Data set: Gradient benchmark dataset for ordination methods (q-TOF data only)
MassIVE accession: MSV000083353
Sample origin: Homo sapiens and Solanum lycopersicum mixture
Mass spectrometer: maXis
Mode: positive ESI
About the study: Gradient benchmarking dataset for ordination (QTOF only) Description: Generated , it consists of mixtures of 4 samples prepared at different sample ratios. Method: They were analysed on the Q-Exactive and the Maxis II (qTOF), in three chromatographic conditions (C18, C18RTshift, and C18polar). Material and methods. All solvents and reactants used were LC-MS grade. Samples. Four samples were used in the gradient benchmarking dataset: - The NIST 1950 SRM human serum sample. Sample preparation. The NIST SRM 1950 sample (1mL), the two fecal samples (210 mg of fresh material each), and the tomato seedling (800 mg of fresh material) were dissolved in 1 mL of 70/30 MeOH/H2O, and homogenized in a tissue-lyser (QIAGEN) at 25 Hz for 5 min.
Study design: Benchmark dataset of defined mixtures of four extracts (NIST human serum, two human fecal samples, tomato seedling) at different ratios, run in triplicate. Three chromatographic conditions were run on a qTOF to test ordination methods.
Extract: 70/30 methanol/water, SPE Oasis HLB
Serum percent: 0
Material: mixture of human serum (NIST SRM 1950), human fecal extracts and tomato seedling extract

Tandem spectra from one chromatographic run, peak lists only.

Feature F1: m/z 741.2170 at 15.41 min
- high: 167.055,225.043,239.094,299.062,359.028
- mid: 149.044,281.049,285.009,300.062,301.060,341.016,344.977,355.067,360.031,361.029,415.035,416.036,429.089

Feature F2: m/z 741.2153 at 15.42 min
- high: 167.055,225.043,239.094,299.060,300.062,344.978,359.028
- mid: 147.066,149.043,281.052,285.011,301.058,355.068,360.027,361.030,415.036,416.036,429.086

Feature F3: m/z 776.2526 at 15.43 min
- high: 167.055,223.063,285.010,299.062,355.070,356.069,357.068,359.029,371.100,429.087
- mid: 225.043,300.064,301.059,341.017,360.029,361.029,372.104,373.085

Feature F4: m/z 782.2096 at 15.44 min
- high: 167.053,184.070,223.062,284.810,299.068,355.068,356.068,357.073,358.057,361.031,362.306,363.308,374.094,376.093,502.265,615.503
- mid: 146.983,363.024

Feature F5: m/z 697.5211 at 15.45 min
- high: 319.222,401.267,402.271,417.261
- mid: 190.903,320.217,403.271,571.474
- low: 123.121,159.120,201.164,217.157,339.262,415.243,418.261,595.459,596.477,695.503

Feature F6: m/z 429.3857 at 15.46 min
- high: 165.091,191.107,205.123
- mid: 109.098,135.081,137.094,149.094,151.075,163.110,173.092,177.089,177.124,187.113,192.110,203.106,219.139,247.168,427.290

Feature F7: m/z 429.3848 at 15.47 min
- high: 163.111,165.090,177.089,191.106,205.121
- mid: 109.101,137.093,149.095,161.094,166.093,173.101,175.112,187.110,192.109,201.126,219.139,247.166,427.296

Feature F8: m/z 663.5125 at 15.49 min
- high: 147.118,186.075,205.105,403.254,421.266,435.297,439.200,530.461,551.321,576.459,577.456,622.037,645.486,660.540,661.521

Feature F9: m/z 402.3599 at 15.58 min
- high: 136.050,137.058,138.066,177.091
- mid: 121.064,149.096,150.067,163.074,178.092,191.103
- low: 108.054,109.065,131.085,149.060,151.070,159.081,162.069,192.109

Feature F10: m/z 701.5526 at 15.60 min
- high: 401.264,402.267
- mid: 323.256,341.240,417.263,418.271,522.535,574.500,575.506,593.455,641.510,642.511,698.488,699.517
- low: 121.103,284.291,355.168,573.492

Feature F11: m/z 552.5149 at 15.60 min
- high: 262.253
- mid: 250.254,263.258,280.265,313.274,550.631
- low: 219.216,233.226,272.259,277.265

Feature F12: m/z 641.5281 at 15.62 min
- high: 145.060,237.221,266.248,294.242,312.252,381.276
- mid: 106.049,163.070,219.210,238.225,267.250,295.245,382.281,399.287,400.287
- low: 116.032,284.259,330.262

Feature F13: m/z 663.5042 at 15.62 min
- high: 421.269,439.203,495.265,496.270,551.326,552.333,576.456,607.390
- mid: 128.033,334.235,383.140,403.254,422.268,440.209,497.276,577.465,608.398,645.478

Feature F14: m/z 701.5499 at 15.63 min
- high: 401.265
- mid: 323.259,402.268,417.261,641.509,642.514,699.509
- low: 321.241,403.275,418.265,575.507

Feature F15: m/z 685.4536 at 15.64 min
- high: 95.085,121.099,133.104,147.116,149.130,173.136,237.225,261.219,294.240,312.261,413.234,414.304,571.467,572.482,573.494,575.502,655.464,656.463

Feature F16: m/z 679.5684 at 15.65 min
- high: 113.057,301.253,302.255,319.264
- mid: 95.046,107.050,131.085,135.116,171.114,175.147,197.152,201.160,205.159,219.216,223.169,245.224,283.238,551.327

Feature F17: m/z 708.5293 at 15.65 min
- high: 134.981,495.264,496.272,551.328,552.333,595.466,597.484,607.393,608.389,663.455,664.447
- mid: 439.207,496.234,596.471,598.476,599.506,609.405,665.445

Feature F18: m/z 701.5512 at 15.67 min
- high: 401.266,402.269
- low: 323.254,403.269

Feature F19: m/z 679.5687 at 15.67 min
- high: 113.059,301.252,319.263
- mid: 95.047,107.085,109.099,121.101,133.099,135.114,147.117,159.115,173.131,205.159,219.211,223.171,283.242,302.254,320.265

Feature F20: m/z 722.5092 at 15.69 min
- high: 495.265,496.266,551.328,552.333,607.392,608.396,663.452,685.434
- mid: 439.208,440.211,553.334,553.393,609.396,664.455
- low: 148.994,383.142,497.272

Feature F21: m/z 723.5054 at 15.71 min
- high: 439.204,495.265,496.269,551.329,552.332,607.389,608.395,663.450,685.434
- mid: 440.207,497.271,553.381,554.386,609.398,664.457,685.346,686.444
- low: 665.440

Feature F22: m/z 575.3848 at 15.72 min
- high: 209.055,475.349,476.354
- mid: 144.984,183.141,209.021,210.062,475.300,477.357,493.363,516.372,573.460

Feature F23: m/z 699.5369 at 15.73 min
- high: 321.240,401.267,402.270
- mid: 322.243,597.484
- low: 403.278,641.518

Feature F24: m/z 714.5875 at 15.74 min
- high: 158.083,215.179,321.254,339.266,414.303,415.304
- mid: 109.101,135.114,158.048,201.165,216.176,217.150,225.164,231.177,252.159,304.189,320.222,476.350

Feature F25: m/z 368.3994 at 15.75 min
- high: 130.158,256.266,312.325,313.333
- mid: 130.120,163.035,257.273

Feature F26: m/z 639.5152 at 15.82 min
- high: 321.239,322.251,323.253,365.266
- mid: 97.103,106.053,121.102,137.060,147.118,185.131,319.220,324.249,341.244,355.215,359.252,366.262,637.479

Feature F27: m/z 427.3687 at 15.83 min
- high: 165.091
- mid: 119.085,149.099,163.112,164.082,166.090,167.095,177.089,177.122,187.110,191.109,203.102,204.107,205.127,233.153
- low: 137.097,190.098,219.140

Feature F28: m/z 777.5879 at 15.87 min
- high: 401.268
- mid: 117.093,161.130,355.071,402.272,500.378,613.487,639.489,718.530,775.546,775.598

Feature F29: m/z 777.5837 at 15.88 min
- high: 401.265,402.269
- mid: 117.089,184.073,342.282,775.558
- low: 125.019,225.064,353.163,355.060,419.244,609.413,675.516

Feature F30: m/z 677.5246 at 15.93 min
- high: 401.265,435.282,677.515
- mid: 107.043,402.269,590.480,659.501,675.480,675.519
- low: 195.014,319.224,512.239

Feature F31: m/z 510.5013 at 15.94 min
- high: 208.206
- mid: 196.207,209.208,226.217,236.236,264.268

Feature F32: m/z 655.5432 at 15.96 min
- high: 106.048,135.115,145.061,233.228,251.238,280.263,298.275,308.259,309.261,326.267,395.288,413.297
- mid: 111.116,163.071,234.231,252.236,281.267,396.296

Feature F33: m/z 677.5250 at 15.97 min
- high: 128.031,348.253,435.285,590.473,591.475,659.503
- mid: 119.084,303.272,355.273,378.283,401.266,417.278,436.291,572.464,615.497,660.498,674.506,675.519

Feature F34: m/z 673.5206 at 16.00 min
- high: 277.251,319.224,377.267,378.269,435.274,590.474
- mid: 125.021,135.080,145.056,251.235,253.195,308.262,320.225,326.272,571.447,590.432,659.498,671.397

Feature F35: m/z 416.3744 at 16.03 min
- high: 150.068,151.075,191.107
- mid: 95.086,152.077,177.091,192.109
- low: 105.074,107.048,119.077,122.070,123.079,163.113,179.103

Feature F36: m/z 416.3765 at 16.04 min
- high: 150.067,151.075,191.106
- mid: 152.079,164.084,177.091
- low: 205.122

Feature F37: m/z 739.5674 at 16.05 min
- high: 461.290,462.289
- mid: 165.091,337.134,463.293,679.522,680.528,737.573

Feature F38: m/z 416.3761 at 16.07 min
- high: 150.067,151.075,191.106
- mid: 152.081,177.091
- low: 122.071,164.084,192.111

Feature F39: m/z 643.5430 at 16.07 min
- high: 163.147,323.254,343.260

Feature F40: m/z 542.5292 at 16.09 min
- high: 252.269,270.279,271.279,272.257,524.504,525.508
- mid: 240.270,250.998,253.272,256.262,284.296,311.298,506.488,508.502,526.505,540.528
- low: 109.100,219.213

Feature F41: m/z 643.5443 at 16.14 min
- high: 321.240,323.259,641.511
- mid: 169.045,189.164,204.182,365.261,405.270,641.455

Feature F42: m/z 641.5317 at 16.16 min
- high: 321.242,323.259,365.266
- mid: 322.238,330.249,357.265,639.488

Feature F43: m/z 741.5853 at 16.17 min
- high: 107.970,205.123,237.098,401.265,406.342,571.477,639.527,681.557,739.553

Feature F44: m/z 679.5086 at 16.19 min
- high: 377.266,378.269,677.531
- mid: 377.204,399.249,401.262,617.512
- low: 131.084,154.030,321.279,323.252,324.257,379.267,402.263

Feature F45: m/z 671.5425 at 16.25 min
- high: 113.060,277.247,278.255,295.209,295.265,296.266,309.244,321.238,377.264,573.490,584.321,611.508,612.513,613.474,669.501

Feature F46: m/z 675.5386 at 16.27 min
- high: 321.241,377.266,378.269,672.531
- mid: 322.252,401.269,573.485,673.526
- low: 277.245,278.257,295.269,296.261,323.252,379.270,549.488

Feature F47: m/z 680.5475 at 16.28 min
- high: 303.264,377.263,378.263,401.266,402.269,403.281,677.528,678.538
- mid: 131.086,304.272,321.236,321.280,322.278,323.254,379.263,401.226,404.281,572.485

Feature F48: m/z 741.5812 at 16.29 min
- high: 299.194,311.146,344.288,573.481,639.537,679.534,680.527,681.545,739.535

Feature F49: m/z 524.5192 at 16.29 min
- high: 264.268
- mid: 252.269,265.270,282.278

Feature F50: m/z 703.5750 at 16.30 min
- high: 403.283,404.286
- mid: 93.071,109.100,134.978,137.128,185.131,207.173,301.252,323.256,403.185,417.260,571.478,575.504,576.512,593.452,622.015,701.535

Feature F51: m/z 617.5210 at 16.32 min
- high: 476.005,477.991,540.008,558.016,617.515
- mid: 121.036,323.261,324.264,332.976,334.244,351.969,353.955,393.975,413.975,415.973,455.991,540.968,615.482

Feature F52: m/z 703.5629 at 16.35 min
- high: 321.238,403.282,404.283,701.530
- mid: 115.073,125.020,323.250,575.508,593.450
- low: 134.981,301.258,310.185,401.270,405.284,576.519,643.528,700.519,701.420

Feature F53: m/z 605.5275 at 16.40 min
- high: 323.253,324.258
- mid: 191.179,303.267,320.216,602.488,603.406,603.493

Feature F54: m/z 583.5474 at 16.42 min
- high: 121.101,123.117,135.116,139.108,163.149,167.141,195.173,247.241,265.251,266.256,558.023
- mid: 97.063,97.099,107.085,149.131,181.159,248.246,283.267

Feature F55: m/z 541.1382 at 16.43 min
- high: 167.054,256.265,283.272,284.293,285.286,301.057,311.292,521.518
- mid: 225.042,226.052,257.260,282.288,283.227,312.294,361.051,520.512

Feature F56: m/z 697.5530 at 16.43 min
- high: 95.012,233.170,335.260,417.261,575.513,695.520

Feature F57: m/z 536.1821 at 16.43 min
- high: 167.056,239.097,281.053,282.276,299.063,300.064,415.035
- mid: 149.045,238.248,256.269,281.300,283.026,283.280,299.304,301.058,336.806,344.986,359.032

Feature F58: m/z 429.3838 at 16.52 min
- high: 165.090,191.106,205.122
- mid: 135.082,137.095,149.094,163.112,164.084,166.095,177.089,177.123,187.111,219.134
- low: 139.076,159.118,175.110,189.128,289.216

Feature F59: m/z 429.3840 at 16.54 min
- high: 165.091
- mid: 137.094,149.095,163.111,164.084,166.093,177.090,191.106,205.121,219.138
- low: 136.087,139.076,175.111,201.126,233.154

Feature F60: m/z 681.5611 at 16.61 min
- high: 403.281,404.283
- mid: 249.197,405.290,678.510,679.537
- low: 97.077,121.097,123.080,211.021,401.259,403.201,495.275

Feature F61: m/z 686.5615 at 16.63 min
- high: 95.086,323.258,575.496,683.559
- mid: 95.050,130.956,239.242,263.236,324.267,375.324,573.480,576.502,622.027,684.555

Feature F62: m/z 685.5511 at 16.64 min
- high: 95.084,135.119,261.223,323.260,327.173,403.283,404.284,573.483,575.506,576.496,682.547,683.545
- mid: 241.198,341.239,463.349

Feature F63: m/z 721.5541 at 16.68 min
- high: 148.999,359.256,375.241,445.294,446.299,655.485
- mid: 215.111,359.222,360.263,373.229,401.251,421.206,495.255,656.495,661.514,719.519

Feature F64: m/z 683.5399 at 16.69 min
- high: 321.240,323.254,385.273,401.267,402.270,681.508
- mid: 107.087,121.100,131.082,247.205,322.239,324.264,403.284,571.469,621.493,622.493,623.501,625.502

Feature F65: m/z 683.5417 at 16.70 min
- high: 321.241,401.265,402.268,681.505
- mid: 113.059,125.018,322.245,385.264,621.490
- low: 201.159,299.230,303.271,323.262,341.242,403.276,573.482,623.497,681.421

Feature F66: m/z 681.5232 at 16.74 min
- high: 401.267,402.271
- low: 403.271

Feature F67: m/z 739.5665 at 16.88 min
- high: 121.101,377.271,378.280,671.511

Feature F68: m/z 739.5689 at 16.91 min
- high: 377.264,679.522,680.526,737.522
- mid: 190.123,333.145,378.269
